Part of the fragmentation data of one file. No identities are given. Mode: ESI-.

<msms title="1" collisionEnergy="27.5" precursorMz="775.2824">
<productMz>96.9589 136.0156 137.0235 151.0391 165.0184 166.0260 179.0342 180.0420 181.0496 191.0554 195.0656 210.0524 225.0764 387.1449 565.2076 566.2101 613.2282 614.2332</productMz>
<ab>10 12 19 17 100 12 24 57 17 8 74 10 52 38 51 11 27 7</ab>
</msms>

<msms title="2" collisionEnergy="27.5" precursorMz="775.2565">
<productMz>108.0445 160.0395 165.0187 188.0346 218.0454 225.0768 267.1137 269.0928 281.0569 283.1086 296.0801 311.1037 312.1069 337.0830 355.0935 356.0965 387.1197 388.1232</productMz>
<ab>5 14 4 10 9 5 13 5 8 5 6 99 8 16 64 7 100 11</ab>
</msms>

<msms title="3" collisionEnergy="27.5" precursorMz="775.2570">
<productMz>150.0314 160.0394 165.0549 188.0346 195.0658 218.0454 267.1141 281.0569 296.0798 311.1037 312.1073 337.0829 355.0935 356.0966 387.1194 388.1228 417.1567 565.2081</productMz>
<ab>11 15 11 11 10 10 13 9 6 98 10 18 66 7 100 11 5 8</ab>
</msms>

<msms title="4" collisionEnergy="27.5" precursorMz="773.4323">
<productMz>59.0125 83.0489 85.0282 93.0333 101.0234 171.1018 191.0554 209.1176 210.1209 211.1334 227.1283 229.1445 235.0816 253.0924 309.2070 327.2175 328.2211 581.2753</productMz>
<ab>6 5 12 6 5 18 49 100 5 6 13 6 8 20 7 61 6 17</ab>
</msms>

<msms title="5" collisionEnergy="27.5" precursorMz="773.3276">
<productMz>61.9870 71.0125 78.9578 79.9561 96.9589 96.9681 191.0550</productMz>
<ab>26 1 10 3 100 14 1</ab>
</msms>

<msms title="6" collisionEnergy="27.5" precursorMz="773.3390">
<productMz>71.0125 85.0282 87.0077 93.0334 127.0390 191.0554 192.0587 225.0556 237.0561 253.0507 281.0455 509.2497 535.2719 537.2878 553.2825 563.2642 581.2752 582.2793</productMz>
<ab>3 13 3 6 4 79 3 4 3 5 5 4 5 5 3 5 100 19</ab>
</msms>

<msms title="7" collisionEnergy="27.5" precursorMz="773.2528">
<productMz>59.0125 67.0176 68.9969 69.0333 71.0125 95.0126 95.0490 101.0232 111.0076 113.0235 121.0285 123.0442 127.0390 155.0340 165.0550 191.0552 471.1513 773.2463</productMz>
<ab>31 35 38 41 23 22 33 82 23 27 100 34 77 71 22 39 42 67</ab>
</msms>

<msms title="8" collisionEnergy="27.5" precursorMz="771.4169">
<productMz>59.0125 61.9870 71.0125 97.0283 109.0646 163.1119 171.1018 191.0556 197.1178 201.1126 207.1020 209.1177 225.1129 253.0925 285.0399 291.1968 309.2070 771.4202</productMz>
<ab>31 57 57 14 14 16 97 20 25 43 38 55 64 32 14 50 100 14</ab>
</msms>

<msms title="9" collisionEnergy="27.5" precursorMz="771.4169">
<productMz>59.0125 71.0125 85.0282 109.0648 163.1120 171.1018 191.0554 197.1177 207.1020 209.1177 211.1336 225.1129 227.1285 235.0817 253.0926 325.2018 327.2175 771.4253</productMz>
<ab>11 8 7 19 10 13 12 15 31 100 14 14 12 7 22 39 34 14</ab>
</msms>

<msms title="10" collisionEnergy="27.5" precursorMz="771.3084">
<productMz>59.0125 61.9870 68.9969 69.0333 71.0125 85.0282 89.0232 93.0334 101.0232 107.0491 113.0234 119.0339 121.0284 179.0341 191.0554 341.0876 463.2349 495.2237</productMz>
<ab>64 52 47 16 61 42 43 22 90 18 25 16 39 30 17 88 28 100</ab>
</msms>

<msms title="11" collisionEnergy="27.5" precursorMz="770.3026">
<productMz>61.9870 63.0227 65.0020 107.0128 133.0282 134.0363 149.0234 151.0022 175.0388 199.0391 227.0345 255.0297 256.0371 284.0326 285.0402 286.0443 707.3068 708.3095</productMz>
<ab>8 1 1 2 4 2 2 4 2 2 1 1 4 52 100 8 95 23</ab>
</msms>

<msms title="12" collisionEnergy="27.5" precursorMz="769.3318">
<productMz>61.9870 71.0125 78.9846 79.9560 80.9639 85.0282 87.0074 93.0335 94.9796 134.9748 148.9904 152.9853 164.9855 191.0554 206.9961 209.1175 225.0069 769.3314</productMz>
<ab>19 10 6 12 75 7 6 4 19 5 5 7 14 29 5 8 27 100</ab>
</msms>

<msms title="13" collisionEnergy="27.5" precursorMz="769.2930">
<productMz>59.0125 68.9969 71.0125 85.0282 89.0232 93.0333 101.0232 113.0233 121.0284 121.0648 148.0520 153.0548 163.0756 191.0554 341.0876 429.1400 461.1663 505.1717</productMz>
<ab>45 43 47 26 33 26 100 25 42 21 46 37 32 26 31 26 28 48</ab>
</msms>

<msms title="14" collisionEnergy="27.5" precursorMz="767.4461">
<productMz>61.9870 78.9576 209.1176 210.1211 255.2325 256.2363 690.4342 692.4396 693.4434</productMz>
<ab>100 2 4 2 2 2 2 1 3</ab>
</msms>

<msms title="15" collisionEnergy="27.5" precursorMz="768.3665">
<productMz>61.9870 96.9589 191.0554</productMz>
<ab>100 1 4</ab>
</msms>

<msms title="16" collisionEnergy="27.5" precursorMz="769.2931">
<productMz>59.0125 68.9969 69.0332 71.0125 85.0283 89.0232 93.0334 101.0232 113.0233 121.0285 148.0521 153.0548 163.0756 191.0556 341.0876 429.1400 461.1669 505.1719</productMz>
<ab>57 46 18 50 29 46 28 100 28 40 54 33 34 36 32 39 23 66</ab>
</msms>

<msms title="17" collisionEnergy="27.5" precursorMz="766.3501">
<productMz>61.9870 191.0552</productMz>
<ab>100 2</ab>
</msms>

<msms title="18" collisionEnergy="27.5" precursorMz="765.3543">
<productMz>60.9918 87.0075 88.0026 88.9868 89.0232 397.1359</productMz>
<ab>19 1 3 100 12 1</ab>
</msms>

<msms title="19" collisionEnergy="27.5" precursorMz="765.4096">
<productMz>61.9870 71.0125 78.9846 79.9560 80.9639 87.0076 94.9796 106.9796 122.9748 125.0231 134.9747 148.9906 152.9853 164.9854 206.9959 225.0069 509.1714 765.4097</productMz>
<ab>9 9 7 15 78 3 18 3 3 3 6 7 8 13 3 23 3 100</ab>
</msms>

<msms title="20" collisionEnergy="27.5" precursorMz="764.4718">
<productMz>59.0125 78.9577 80.9639 83.0489 163.1119 165.1276 168.0422 209.1176 210.1212 224.0689 227.1283 241.1441 255.2325 256.2363 480.3085 690.4342 691.4378 704.4490</productMz>
<ab>22 32 5 8 8 5 8 100 6 5 16 19 83 7 5 98 22 9</ab>
</msms>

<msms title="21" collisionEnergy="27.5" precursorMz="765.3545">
<productMz>60.9918 78.9578 87.0075 88.0027 88.9868 89.0231 89.9901 152.9948 397.1357</productMz>
<ab>18 1 2 3 100 16 1 2 1</ab>
</msms>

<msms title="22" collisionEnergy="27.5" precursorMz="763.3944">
<productMz>63.9613 71.0125 78.9846 79.9561 80.9639 85.0283 87.0074 94.9796 101.0233 106.9798 122.9747 125.0233 134.9747 148.9906 152.9853 164.9856 225.0071 763.3940</productMz>
<ab>3 11 7 18 100 3 3 21 3 4 4 3 5 7 7 12 18 73</ab>
</msms>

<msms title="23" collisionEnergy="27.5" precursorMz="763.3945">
<productMz>71.0125 78.9847 79.9560 80.9639 85.0283 87.0075 94.9797 101.0233 106.9797 122.9745 125.0234 134.9749 148.9905 152.9853 164.9855 206.9968 225.0070 763.3942</productMz>
<ab>10 8 16 96 3 3 20 3 4 4 4 7 9 7 14 3 24 100</ab>
</msms>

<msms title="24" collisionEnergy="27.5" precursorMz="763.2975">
<productMz>187.0392 191.0553 212.0473 213.0548 225.0551 226.0618 227.0709 240.0423 240.0790 241.0494 255.0659 256.0718 270.0895 271.0967 272.0999 301.1079 302.1113 359.1495</productMz>
<ab>4 15 7 4 12 4 7 39 11 15 100 22 84 48 6 81 10 5</ab>
</msms>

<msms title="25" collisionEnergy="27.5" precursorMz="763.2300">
<productMz>59.0126 69.0333 71.0124 89.0232 95.0489 97.0283 101.0231 113.0235 119.0337 121.0284 121.0648 165.0548 183.0656 209.0434 345.1194 373.1136 389.1086 390.1117</productMz>
<ab>23 21 9 10 6 5 6 4 4 7 13 9 5 10 13 6 100 10</ab>
</msms>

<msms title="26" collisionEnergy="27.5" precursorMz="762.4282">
<productMz>61.9870 80.9639</productMz>
<ab>100 2</ab>
</msms>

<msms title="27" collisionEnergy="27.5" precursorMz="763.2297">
<productMz>59.0126 69.0333 71.0126 89.0232 97.0283 101.0233 113.0233 119.0341 121.0285 137.0600 147.0443 165.0549 191.0345 193.0500 209.0452 371.0985 373.1139 389.1091</productMz>
<ab>85 42 74 64 83 33 32 22 89 24 77 82 35 36 32 98 100 48</ab>
</msms>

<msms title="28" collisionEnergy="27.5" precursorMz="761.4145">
<productMz>71.0125 78.9846 79.9560 80.9638 85.0281 87.0076 94.9796 101.0232 106.9796 122.9747 125.0233 134.9745 148.9905 152.9851 164.9857 225.0071 505.1742 761.4136</productMz>
<ab>8 5 11 72 2 3 18 2 4 3 2 4 6 8 9 16 3 100</ab>
</msms>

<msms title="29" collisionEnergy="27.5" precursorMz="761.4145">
<productMz>71.0126 78.9846 79.9560 80.9639 85.0281 87.0073 94.9796 106.9796 122.9745 125.0233 134.9749 148.9905 152.9852 164.9853 206.9966 225.0070 505.1754 761.4143</productMz>
<ab>8 6 13 77 3 4 17 3 3 3 5 7 6 12 3 20 4 100</ab>
</msms>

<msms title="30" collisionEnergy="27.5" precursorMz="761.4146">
<productMz>70.0127 71.0125 78.9846 79.9560 80.9639 85.0283 87.0074 94.9796 106.9798 122.9746 134.9749 148.9907 152.9852 164.9853 206.9961 225.0068 505.1746 761.4144</productMz>
<ab>3 6 7 11 66 4 2 15 3 3 6 6 6 12 3 18 3 100</ab>
</msms>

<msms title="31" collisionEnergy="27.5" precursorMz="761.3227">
<productMz>59.0125 69.0333 71.0125 85.0283 89.0232 93.0334 97.0283 101.0232 113.0233 119.0339 121.0284 123.0441 149.0599 163.0388 167.0705 193.0499 373.1138 374.1171</productMz>
<ab>28 29 24 5 23 9 46 12 7 7 5 9 14 5 7 30 100 8</ab>
</msms>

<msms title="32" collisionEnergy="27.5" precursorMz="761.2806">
<productMz>93.0334 187.0393 191.0553 212.0472 213.0554 225.0553 226.0617 227.0705 240.0423 240.0789 241.0496 255.0659 256.0724 270.0896 271.0971 272.1019 301.1080 302.1116</productMz>
<ab>3 4 25 6 4 13 3 6 37 12 16 100 19 90 49 3 75 7</ab>
</msms>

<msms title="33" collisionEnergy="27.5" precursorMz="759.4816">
<productMz>59.0125 78.9578 96.9681 113.0957 152.9950 171.0056 195.1385 227.0320 253.2166 255.2326 256.2356 277.2166 293.2122 294.2141 295.2281 522.2585 523.2674 759.4822</productMz>
<ab>10 77 8 6 56 7 14 5 19 82 9 12 57 8 31 8 46 100</ab>
</msms>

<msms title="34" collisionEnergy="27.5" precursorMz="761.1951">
<productMz>75.0074 87.0074 93.0333 103.0025 111.0444 112.9871 135.0442 155.0337 161.0237 179.0343 191.0551 199.0410 217.0520 271.0268 327.0537 333.0629 419.1003 761.1950</productMz>
<ab>6 6 10 4 5 5 13 3 5 8 5 12 4 4 5 4 24 100</ab>
</msms>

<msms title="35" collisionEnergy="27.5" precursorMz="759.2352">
<productMz>59.0125 67.0176 69.0332 71.0125 89.0232 95.0489 101.0232 111.0075 121.0284 123.0440 127.0390 165.0547 235.0607 373.1133 403.1234 415.1243 519.2017 759.2346</productMz>
<ab>73 29 32 32 31 38 36 27 100 32 51 22 30 46 31 32 33 58</ab>
</msms>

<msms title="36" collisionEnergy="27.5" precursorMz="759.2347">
<productMz>59.0125 68.9969 69.0333 71.0126 89.0232 95.0490 101.0232 111.0076 121.0284 123.0441 127.0390 165.0551 179.0554 373.1140 403.1242 415.1245 727.2093 759.2344</productMz>
<ab>54 20 32 38 41 35 41 25 100 38 33 22 45 24 25 49 36 63</ab>
</msms>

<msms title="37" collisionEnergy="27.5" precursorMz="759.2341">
<productMz>59.0125 67.0176 69.0333 71.0125 89.0232 95.0491 97.0283 101.0233 113.0233 121.0285 123.0441 127.0391 191.0553 193.0495 216.0662 373.1146 403.1232 759.2315</productMz>
<ab>75 29 50 56 43 33 30 45 40 100 34 47 24 28 30 45 24 95</ab>
</msms>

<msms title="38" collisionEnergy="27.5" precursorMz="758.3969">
<productMz>61.9870 78.9579</productMz>
<ab>100 1</ab>
</msms>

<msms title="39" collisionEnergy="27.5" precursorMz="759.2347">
<productMz>59.0125 69.0333 71.0125 89.0231 95.0490 101.0232 111.0077 121.0284 123.0440 127.0390 165.0181 165.0546 179.0553 191.0553 235.0606 373.1129 403.1244 759.2326</productMz>
<ab>68 36 50 47 32 45 24 100 30 29 21 24 36 36 38 22 57 56</ab>
</msms>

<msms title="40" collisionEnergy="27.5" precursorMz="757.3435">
<productMz>59.0125 67.0176 71.0126 85.0282 87.0074 93.0333 111.0440 173.0446 173.0600 187.0758 191.0553 215.0711 233.0661 283.1341 301.1444 427.2119 565.2815 757.3427</productMz>
<ab>6 5 3 10 7 31 4 12 4 4 100 5 14 4 3 16 5 26</ab>
</msms>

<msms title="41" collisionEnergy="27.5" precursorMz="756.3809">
<productMz>61.9870</productMz>
<ab>100</ab>
</msms>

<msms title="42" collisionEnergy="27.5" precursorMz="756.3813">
<productMz>61.9870 78.9579</productMz>
<ab>100 1</ab>
</msms>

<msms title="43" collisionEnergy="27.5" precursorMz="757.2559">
<productMz>59.0125 68.9969 69.0333 71.0125 85.0282 89.0231 95.0126 101.0232 113.0233 119.0339 123.0440 155.0340 161.0446 191.0553 225.0764 317.0876 471.1503 525.1610</productMz>
<ab>25 49 16 23 9 20 28 100 15 8 43 87 9 7 11 7 17 6</ab>
</msms>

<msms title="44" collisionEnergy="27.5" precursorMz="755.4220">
<productMz>59.0125 71.0125 83.0490 101.0233 111.0805 163.1115 191.0553 197.1176 209.1177 210.1209 211.1335 227.1285 235.0824 253.0927 285.0394 291.1965 309.2069 310.2110</productMz>
<ab>16 5 5 3 5 4 6 31 100 7 4 13 3 14 4 15 40 4</ab>
</msms>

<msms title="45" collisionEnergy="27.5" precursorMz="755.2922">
<productMz>61.9870 65.0019 71.0124 83.0125 93.0335 96.9587 107.0127 125.0235 135.0437 151.0028 167.0342 191.0555 284.0331 285.0403 575.2250 593.2391 594.2437 755.2914</productMz>
<ab>22 11 6 9 8 11 14 37 9 52 13 48 10 47 6 100 16 73</ab>
</msms>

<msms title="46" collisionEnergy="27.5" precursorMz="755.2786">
<productMz>59.0125 68.9968 71.0125 85.0282 89.0232 95.0126 101.0232 113.0233 119.0339 121.0284 148.0520 155.0340 163.0755 191.0552 285.0402 286.0439 491.1557 723.2514</productMz>
<ab>100 25 65 23 67 21 70 32 26 29 83 32 51 30 21 21 25 26</ab>
</msms>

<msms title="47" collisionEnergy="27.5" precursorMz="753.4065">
<productMz>59.0125 71.0125 101.0231 109.0647 163.1119 191.0549 197.1174 207.1020 209.1177 225.1126 227.1289 253.0929 289.1808 291.1966 307.1917 309.2071 461.2035 753.4081</productMz>
<ab>18 12 10 31 25 9 39 87 100 35 14 29 39 19 35 59 10 30</ab>
</msms>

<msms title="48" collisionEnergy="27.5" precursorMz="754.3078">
<productMz>61.9870 78.9580 179.0707 268.0374 269.0444 277.2171 691.3118 692.3154</productMz>
<ab>100 1 1 15 5 1 18 4</ab>
</msms>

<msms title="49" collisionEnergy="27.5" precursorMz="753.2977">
<productMz>59.0124 60.9918 67.0176 69.0333 71.0124 85.0282 87.0076 93.0334 111.0441 127.0391 134.0363 173.0447 191.0555 192.0589 193.0498 367.1033 368.1073</productMz>
<ab>1 1 4 2 2 5 7 28 4 1 9 8 100 4 5 39 3</ab>
</msms>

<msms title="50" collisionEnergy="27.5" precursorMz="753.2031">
<productMz>85.0283 87.0073 93.0333 107.0125 133.0284 149.0234 151.0028 173.0446 175.0393 191.0553 199.0395 217.0503 285.0403 286.0437 449.1415 467.1552</productMz>
<ab>1 1 6 2 11 2 4 3 3 9 2 1 100 7 2 3</ab>
</msms>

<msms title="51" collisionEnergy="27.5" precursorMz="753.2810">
<productMz>59.0125 69.0332 71.0125 72.9918 85.0282 89.0232 93.0334 97.0283 101.0232 113.0233 119.0339 123.0440 149.0599 167.0706 179.0555 193.0499 373.1139 374.1174</productMz>
<ab>33 29 27 3 4 22 8 40 10 8 8 8 14 6 3 34 100 9</ab>
</msms>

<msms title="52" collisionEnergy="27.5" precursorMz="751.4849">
<productMz>59.0125 71.0126 83.0490 84.0205 85.0283 89.0231 101.0232 163.1122 165.0546 165.1277 191.0556 209.1177 210.1212 227.1285 228.1319 361.2963 523.3484 524.3533</productMz>
<ab>3 3 7 2 2 2 2 4 2 3 5 100 6 41 3 2 23 2</ab>
</msms>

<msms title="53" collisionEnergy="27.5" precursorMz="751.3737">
<productMz>59.0126 71.0125 72.9918 75.0074 76.0108 89.0233 101.0232 207.1018 277.2169 397.1346 415.1459</productMz>
<ab>1 1 3 100 1 1 1 1 3 5 2</ab>
</msms>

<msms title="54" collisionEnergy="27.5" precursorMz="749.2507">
<productMz>59.0125 69.0332 71.0125 85.0282 89.0231 93.0334 97.0283 101.0233 113.0233 119.0338 123.0440 149.0598 151.0756 167.0705 193.0500 373.1138 374.1171 375.1284</productMz>
<ab>36 36 25 5 25 7 43 14 12 10 7 17 10 8 37 100 12 13</ab>
</msms>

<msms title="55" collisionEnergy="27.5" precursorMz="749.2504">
<productMz>59.0125 69.0332 71.0125 85.0283 89.0232 97.0283 101.0232 113.0233 119.0338 121.0648 149.0597 151.0754 193.0498 195.0658 373.1138 374.1173 375.1293 376.1325</productMz>
<ab>46 59 30 6 32 25 16 13 12 9 9 15 20 9 59 8 100 10</ab>
</msms>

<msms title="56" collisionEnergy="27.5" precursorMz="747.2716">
<productMz>59.0125 71.0125 85.0283 87.0074 89.0231 101.0232 109.0647 113.0231 119.0337 135.0805 136.0839 153.0911 154.0947 179.0708 197.0813 198.0845 359.1345 360.1379</productMz>
<ab>14 9 2 5 7 4 14 3 2 52 3 34 2 2 70 4 100 10</ab>
</msms>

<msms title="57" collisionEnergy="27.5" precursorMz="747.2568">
<productMz>59.0125 69.0333 71.0125 85.0280 89.0232 93.0332 97.0283 101.0233 105.0332 113.0234 119.0336 121.0285 123.0439 149.0600 179.0551 193.0500 373.1138 374.1174</productMz>
<ab>27 24 19 3 20 7 34 12 3 7 8 3 7 11 3 20 100 12</ab>
</msms>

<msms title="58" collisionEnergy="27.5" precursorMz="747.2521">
<productMz>59.0125 61.9870 78.9576 152.9946 255.2316 455.1725 473.1827 512.1338 513.1354 526.1462 527.1545 601.1918 613.1927 614.2017 615.2057 646.1913 687.2317 747.2516</productMz>
<ab>100 2 4 4 4 3 5 8 3 11 4 3 2 66 18 10 5 48</ab>
</msms>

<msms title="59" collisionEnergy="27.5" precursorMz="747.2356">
<productMz>59.0125 69.0333 71.0126 85.0284 89.0232 93.0332 97.0284 101.0233 105.0334 113.0236 119.0339 123.0441 141.0184 149.0598 179.0548 193.0499 373.1140 374.1193</productMz>
<ab>93 92 64 6 72 23 100 35 7 24 22 19 6 39 5 47 69 11</ab>
</msms>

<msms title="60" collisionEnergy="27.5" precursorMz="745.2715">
<productMz>59.0125 71.0125 72.9918 85.0283 89.0232 95.0127 101.0232 113.0234 119.0340 123.0440 150.0314 161.0448 165.0550 179.0555 191.0551 195.0658 387.1448 535.1977</productMz>
<ab>100 65 6 12 78 7 32 25 28 5 12 6 10 22 11 9 9 7</ab>
</msms>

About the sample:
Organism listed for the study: Lonicera japonica
Acquired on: Q Exactive
Dataset: Reference metabolome of Lonicera japonica, several tissues, redundant spectra removed
